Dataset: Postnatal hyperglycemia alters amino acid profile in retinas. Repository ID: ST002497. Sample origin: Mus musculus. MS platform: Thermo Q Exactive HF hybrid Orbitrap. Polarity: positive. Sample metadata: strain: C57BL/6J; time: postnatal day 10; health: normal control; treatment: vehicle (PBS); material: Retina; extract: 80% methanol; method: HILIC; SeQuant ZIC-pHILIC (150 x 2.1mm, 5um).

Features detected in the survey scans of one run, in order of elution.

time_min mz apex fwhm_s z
0.16 80.0501 2.5e5 9 -
0.16 114.0449 1.2e5 8 -
0.16 100.0762 1.2e5 35 -
0.16 151.0962 1.2e5 6 -
0.16 218.1536 7.0e4 20 -
0.16 74.0857 3.5e4 15 -
0.16 124.0758 3.1e4 6 -
0.16 104.0522 2.7e4 15 -
0.16 112.0621 2.7e4 11 -
0.16 101.1160 2.6e4 8 -
0.16 283.1939 2.4e4 6 -
0.16 304.1750 2.2e4 38 -
0.16 116.0486 2.1e4 15 -
0.19 233.9144 9.5e4 15 -
0.19 104.1074 9.3e4 45 -
0.19 83.0471 6.2e4 13 -
0.19 84.0450 5.9e4 64 -
0.19 167.1064 5.4e4 16 -
0.19 238.1644 4.6e4 12 -
0.19 216.1589 4.2e4 11 -
0.19 252.1800 4.1e4 9 -
0.19 213.1594 3.0e4 39 -
0.19 180.0441 2.1e4 24 -
0.22 202.1434 9.9e4 15 -
0.22 83.0749 5.0e4 9 -
0.22 83.0475 4.8e4 16 -
0.22 185.1170 3.6e4 20 -
0.22 74.1088 2.8e4 9 -
0.22 206.0665 2.4e4 107 -
0.27 170.0962 3.2e4 86 -
0.29 102.0918 8.2e4 28 -
0.29 228.2320 6.7e4 140 -
0.29 536.1655 6.5e4 30 1
0.29 188.1277 2.3e4 28 -
0.34 186.1850 2.4e4 113 -
0.39 303.2162 4.7e4 160 -
0.39 115.0950 2.1e4 88 -
0.43 178.0353 2.2e4 130 -
0.57 184.9198 2.1e4 127 -
0.59 320.2428 7.4e4 185 1
0.61 215.0763 2.9e4 127 -
0.93 83.0749 2.4e4 12 -
0.93 199.1690 2.1e4 133 -
0.97 400.8871 3.3e4 120 -
1.06 405.1993 2.7e4 128 -
1.09 78.9563 2.3e4 130 -
1.11 202.1799 3.0e4 142 -
1.15 98.0718 2.2e5 5 -
1.15 73.0767 2.0e5 5 -
1.15 101.0714 1.1e5 5 -
1.15 140.0818 1.1e5 5 -
1.15 84.0563 9.7e4 5 -
1.15 137.0821 4.8e4 5 -
1.15 87.0559 4.0e4 5 -
1.15 179.0926 2.3e4 11 -
1.36 322.9097 2.7e4 118 -
1.40 147.9836 3.1e4 140 -
1.47 144.9274 8.9e4 129 -
1.47 150.1124 2.6e4 112 -
1.50 81.0454 4.1e4 160 -
1.57 296.9178 3.5e4 127 -
1.57 347.2425 2.2e4 135 -
1.59 296.0512 3.5e4 127 -
1.86 110.0716 1.9e5 5 -
1.86 140.0817 1.9e5 5 -
1.86 137.0822 1.5e5 5 -
1.86 122.0715 1.3e5 5 -
1.86 168.0687 1.1e5 5 -
1.86 125.0823 9.1e4 142 -
1.86 128.0819 7.8e4 5 -
1.86 151.0974 7.2e4 8 -
1.86 136.0869 7.1e4 5 -
1.86 154.0973 6.4e4 5 -
1.86 156.0767 5.2e4 94 -
1.86 152.0817 5.0e4 9 -
1.86 167.0927 4.8e4 5 -
1.86 163.0977 4.3e4 9 -
1.86 138.0662 4.0e4 5 -
1.86 123.0667 4.0e4 8 -
1.86 149.0821 3.7e4 9 -
1.86 139.0978 3.7e4 8 -
1.86 170.0923 3.6e4 5 -
1.86 165.1134 3.4e4 135 -
1.86 145.0971 3.1e4 5 -
1.86 153.0770 2.9e4 8 -
1.86 175.0976 2.7e4 8 -
1.86 142.0974 2.5e4 7 -
1.86 108.0560 2.3e4 9 -
1.86 191.0925 2.2e4 9 -
1.86 168.1130 2.1e4 12 -
1.91 234.9175 9.1e4 127 -
1.91 91.0297 2.1e4 122 -
1.93 168.9459 1.7e5 127 -
1.95 106.9720 4.6e4 129 -
2.00 340.0410 2.3e4 126 -
2.06 256.0586 7.9e4 129 -
2.13 274.9098 3.1e4 127 -
2.15 212.0326 3.2e4 127 -
2.18 362.0228 2.2e4 127 -
2.27 193.0946 1.2e5 113 1
2.27 261.1206 5.4e4 124 1
2.27 209.0685 2.8e4 5 -
2.29 250.0506 1.1e5 7 -
2.31 858.5267 3.2e4 9 -
2.33 231.1431 2.7e4 140 -
2.35 790.5592 5.6e4 15 -
2.35 909.5469 5.2e4 18 -
2.35 766.5590 4.6e4 10 -
2.35 212.1502 3.8e4 13 -
2.35 840.5748 3.1e4 10 -
2.35 839.5614 3.0e4 10 -
2.37 194.0844 8.4e4 87 -
2.37 884.5441 7.0e4 14 1
2.37 257.1492 4.6e4 64 -
2.37 85.0767 4.0e4 94 -
2.37 577.5195 3.8e4 8 -
2.40 627.5347 2.0e5 14 1
2.40 887.5632 5.5e4 14 -
2.40 212.0386 3.9e4 17 -
2.40 160.0967 2.6e4 140 -
2.40 586.5405 2.1e4 7 -
2.43 566.5506 2.2e5 13 1
2.43 880.5122 2.1e5 15 1
2.43 658.5404 1.6e5 13 1
2.43 812.5439 1.0e5 14 1
2.43 634.5404 7.3e4 14 1
2.43 612.5561 6.8e4 10 -
2.43 908.5441 6.6e4 12 -
2.43 686.5719 5.7e4 13 1
2.43 362.2975 5.1e4 9 2
2.43 599.5031 4.4e4 12 -
2.43 424.7498 4.0e4 11 -
2.43 788.5443 3.5e4 8 1
2.43 618.4104 2.8e4 6 -
2.45 538.5194 2.5e5 13 1
2.45 628.1947 2.3e5 13 1
2.45 680.4802 2.2e5 13 1
2.45 662.5718 2.0e5 14 1
2.45 702.2138 1.6e5 12 1
2.45 638.3369 1.2e5 16 1
2.45 776.2322 1.1e5 10 1
2.45 663.4536 1.1e5 13 1
2.45 876.5598 9.0e4 17 1
2.45 654.3319 8.2e4 12 -
2.45 902.5753 7.9e4 18 1
2.45 537.5354 6.9e4 13 -
2.45 564.5348 5.8e4 14 -
2.45 741.5259 5.6e4 17 -
2.45 594.5819 5.1e4 14 -
2.45 357.2141 4.9e4 12 -
2.45 851.2518 4.7e4 10 1
2.45 910.5570 4.6e4 12 -
2.45 762.5278 4.1e4 13 -
2.45 540.4259 3.9e4 13 -
2.45 912.5745 3.8e4 9 -
2.45 465.4412 3.7e4 10 -
2.45 434.7797 3.6e4 11 -
2.45 212.1513 3.4e4 17 -
2.45 510.4881 3.1e4 7 -
2.45 228.1229 2.8e4 14 -
2.45 808.5129 2.6e4 10 -
2.48 750.5445 2.1e5 16 1
2.48 718.5384 1.7e5 22 -
2.48 837.6125 1.4e5 19 -
2.48 752.5599 1.3e5 23 1
2.48 371.1007 1.3e5 16 -
2.48 830.5698 1.0e5 20 1
2.48 814.6325 9.7e4 17 1
2.48 506.2537 8.7e4 16 1
2.48 565.5665 8.4e4 13 -
2.48 419.3152 7.5e4 158 -
2.48 796.5845 7.2e4 25 -
2.48 728.5589 6.7e4 21 -
2.48 400.2439 6.5e4 170 -
2.48 792.5897 5.6e4 17 1
2.48 489.2268 5.3e4 12 -
2.48 850.2512 4.7e4 13 -
2.48 742.5388 4.4e4 16 -
2.48 625.5195 4.2e4 10 -
2.48 818.6054 4.0e4 14 -
2.48 812.5223 3.8e4 7 -
2.48 924.2699 3.7e4 10 -
2.48 925.2709 3.6e4 13 -
2.48 648.6292 3.5e4 10 -
2.48 398.3051 3.4e4 8 -
2.51 854.5692 2.6e5 17 1
2.51 804.5537 2.6e5 20 1
2.51 453.4046 2.6e5 14 1
2.51 836.5216 2.2e5 17 1
2.51 746.5702 2.0e5 20 1
2.51 724.5278 1.8e5 20 1
2.51 440.3154 1.7e5 16 1
2.51 720.5545 1.6e5 19 1
2.51 463.1300 1.3e5 16 1
2.51 364.2688 1.0e5 182 -
2.51 437.4099 8.6e4 16 -
2.51 838.6327 8.1e4 21 -
2.51 862.6318 7.9e4 15 1
2.51 520.3684 7.8e4 14 -
2.51 760.2035 7.2e4 17 1
2.51 839.6353 7.1e4 13 -
2.51 402.3360 7.0e4 14 -
2.51 794.6054 6.9e4 17 1
2.51 820.5848 6.9e4 12 -
2.51 702.5437 6.8e4 20 -
2.51 716.5221 6.7e4 21 1
2.51 477.2966 6.6e4 19 -
2.51 858.6016 6.3e4 15 1
2.51 449.2651 6.2e4 21 -
2.51 744.5899 5.8e4 19 -
2.51 720.5905 5.7e4 15 -
2.51 445.1198 5.4e4 14 -
2.51 734.2127 5.3e4 8 -
2.51 350.2061 5.2e4 10 -
2.51 766.5747 5.0e4 17 1
2.51 774.6001 5.0e4 15 -
2.51 762.5063 4.7e4 18 -
2.51 860.6149 4.4e4 13 1
2.51 732.1989 3.4e4 8 -
2.51 811.6679 3.1e4 12 -
2.51 806.1582 2.8e4 9 -
2.54 364.3568 2.2e5 17 1
2.54 778.5383 2.2e5 17 1
2.54 399.2501 2.0e5 16 1
2.54 754.5377 1.9e5 24 1
2.54 362.3411 1.9e5 14 1
2.54 425.3731 1.6e5 15 1
2.54 387.2790 1.4e5 15 -
2.54 297.0821 1.3e5 18 -
2.54 744.5539 1.3e5 21 1
2.54 308.2943 1.2e5 18 -
2.54 718.5743 1.1e5 21 1
2.54 728.5217 1.0e5 32 1
2.54 565.3151 7.9e4 14 -
2.54 416.3729 7.4e4 14 -
2.54 768.5887 5.9e4 12 -
2.54 190.0712 5.9e4 14 -
2.54 420.3315 5.7e4 12 -
2.54 907.6029 5.4e4 16 -
2.54 440.4095 4.9e4 12 -
2.54 388.4815 4.7e4 10 -
2.54 482.4051 3.9e4 12 -
2.54 692.5585 3.9e4 14 -
2.54 383.2173 3.7e4 51 -
2.54 614.4836 3.3e4 9 -
2.54 385.2732 3.3e4 13 -
2.54 212.0397 2.9e4 15 -
2.57 389.1111 2.5e5 14 1
2.57 550.2327 1.9e5 18 1
2.57 452.3212 1.5e5 12 -
2.57 740.5222 9.8e4 20 -
2.57 719.5419 8.7e4 20 -
2.57 397.3785 7.5e4 19 -
2.57 420.3104 6.5e4 19 -
2.57 484.3838 6.4e4 18 -
2.57 283.1610 6.1e4 18 -
2.57 350.3261 6.0e4 10 -
2.57 371.4457 5.5e4 12 -
2.57 348.2740 5.2e4 17 -
2.57 426.2998 4.8e4 9 -
2.57 290.1888 4.8e4 18 -
2.57 692.5220 4.1e4 14 -
2.57 759.6371 4.1e4 16 -
2.57 468.4412 3.9e4 10 -
2.57 764.5586 3.8e4 12 -
2.57 354.2423 3.8e4 14 -
2.57 732.9146 3.3e4 10 -
2.60 310.3099 2.4e5 16 1
2.60 223.0634 2.1e5 18 -
2.60 352.3205 2.1e5 19 1
2.60 279.1587 2.0e5 18 -
2.60 405.2894 2.0e5 16 -
2.60 406.1377 1.7e5 17 1
2.60 350.3042 1.4e5 19 -
2.60 332.1189 1.3e5 15 -
2.60 342.3362 1.3e5 19 -
2.60 340.2842 1.0e5 19 -
2.60 404.0553 1.0e5 23 -
2.60 360.3256 9.4e4 16 -
2.60 316.2841 8.5e4 19 -
2.60 466.1752 8.5e4 15 -
2.60 386.1958 8.4e4 14 -
2.60 440.3576 6.9e4 15 -
2.60 336.3256 6.9e4 22 -
2.60 270.2787 6.6e4 20 -
2.60 430.2433 6.5e4 11 -
2.60 283.2821 5.7e4 19 -
2.60 355.0692 5.4e4 12 -
2.60 438.3783 4.4e4 14 -
2.60 184.0732 4.4e4 18 -
2.60 306.2422 4.1e4 12 -
2.60 369.3465 3.8e4 9 -
2.60 703.5463 3.6e4 20 -
2.60 373.0801 3.6e4 11 -
2.60 446.3164 3.4e4 11 -
2.63 306.2787 1.6e5 18 -
2.63 320.2581 1.6e5 17 -
2.63 468.1908 1.5e5 16 -
2.63 655.6348 1.5e5 15 1
2.63 299.2577 1.5e5 15 -
2.63 348.2892 1.4e5 17 -
2.63 415.2109 1.3e5 21 -
2.63 451.1640 1.2e5 14 -
2.63 316.1361 1.0e5 18 -
2.63 365.2219 1.0e5 22 -
2.63 111.0444 9.8e4 20 -
2.63 813.6843 9.3e4 25 1
2.63 558.4210 9.2e4 10 -
2.63 297.2421 8.8e4 19 -
2.63 528.4106 8.5e4 17 -
2.63 325.2007 7.4e4 17 -
2.63 616.4631 7.2e4 14 -
2.63 346.2734 7.0e4 15 -
2.63 396.3315 6.0e4 13 -
2.63 572.4367 5.9e4 18 -
2.63 380.1157 5.7e4 9 -
2.63 729.5905 5.4e4 20 -
2.63 371.2476 5.0e4 12 -
2.63 355.3678 4.9e4 29 -
2.63 787.6681 4.6e4 17 -
2.63 570.4570 4.2e4 7 -
2.63 174.0861 3.3e4 7 -
2.63 83.0473 3.2e4 19 -
2.66 731.6063 2.2e5 32 1
2.66 293.1904 2.2e5 17 2
2.66 277.1795 2.1e5 15 -
2.66 101.0602 2.0e5 23 -
2.66 328.2480 1.9e5 16 -
2.66 327.0078 1.9e5 13 -
2.66 416.2273 1.5e5 15 -
2.66 129.0547 1.4e5 17 -
2.66 134.0964 1.2e5 18 -
2.66 271.2262 1.2e5 15 -
2.66 277.2158 1.1e5 16 -
2.66 285.2208 8.8e4 20 -
2.66 509.1836 8.6e4 15 -
2.66 627.6033 6.6e4 12 -
2.66 83.0488 5.9e4 39 -
2.66 314.2684 5.7e4 22 -
2.66 322.0774 5.4e4 22 -
2.66 278.2132 5.3e4 13 -
2.66 298.3102 5.0e4 15 -
2.66 313.1754 5.0e4 53 -
2.66 343.1985 4.8e4 18 -
2.66 338.1955 4.5e4 10 -
2.66 303.2316 4.1e4 12 -
2.66 142.0861 3.9e4 17 -
2.66 224.0629 3.9e4 12 -
2.68 294.2061 2.3e5 13 1
2.68 404.3564 1.9e5 15 1
2.68 369.1692 1.8e5 17 -
2.68 429.2065 1.6e5 14 -
2.68 177.0544 1.5e5 13 -
2.68 295.2264 1.5e5 15 -
2.68 221.1170 1.5e5 19 -
2.68 329.0045 1.4e5 16 -
2.68 286.2373 1.4e5 18 -
2.68 276.2166 1.4e5 13 -
2.68 295.1899 1.1e5 13 -
2.68 266.1382 1.0e5 19 -
2.68 286.2737 9.2e4 19 -
2.68 288.2529 8.7e4 12 -
2.68 280.2632 8.3e4 18 -
2.68 399.2275 8.2e4 16 -
2.68 300.3849 6.8e4 12 -
2.68 374.1956 6.5e4 15 -
2.68 241.1796 6.5e4 22 -
2.68 203.1064 6.4e4 15 -
2.68 312.2317 6.2e4 20 -
2.68 352.3052 5.9e4 10 -
2.68 249.1847 5.5e4 29 -
2.68 331.0016 5.3e4 15 -
2.68 357.1692 5.2e4 10 -
2.68 314.1957 4.8e4 11 -
2.68 304.2632 4.3e4 13 -
2.68 380.3365 3.8e4 10 -
2.68 281.2471 3.6e4 15 -
2.68 260.1675 3.5e4 9 -
2.71 328.4298 2.3e5 10 -
2.71 239.1274 1.3e5 15 -
2.71 147.0650 1.2e5 18 -
2.71 281.1016 1.1e5 15 -
2.71 161.0959 1.0e5 18 -
2.71 256.2630 9.2e4 22 -
2.71 300.3823 8.1e4 13 -
2.71 412.1796 7.0e4 14 -
2.71 460.2688 6.7e4 19 -
2.71 379.2377 6.4e4 9 -
2.71 272.2215 6.3e4 18 -
2.71 312.2165 5.9e4 10 -
2.71 508.2222 5.4e4 15 -
2.71 165.0546 5.3e4 8 -
2.71 162.0912 5.1e4 15 -
2.71 250.1591 4.8e4 9 -
2.71 296.2581 4.1e4 11 -
2.71 334.2946 4.0e4 11 -
2.74 258.2059 2.6e5 17 1
2.74 413.1760 2.2e5 15 1
2.74 442.3369 2.0e5 17 1
2.74 232.1693 1.5e5 13 -
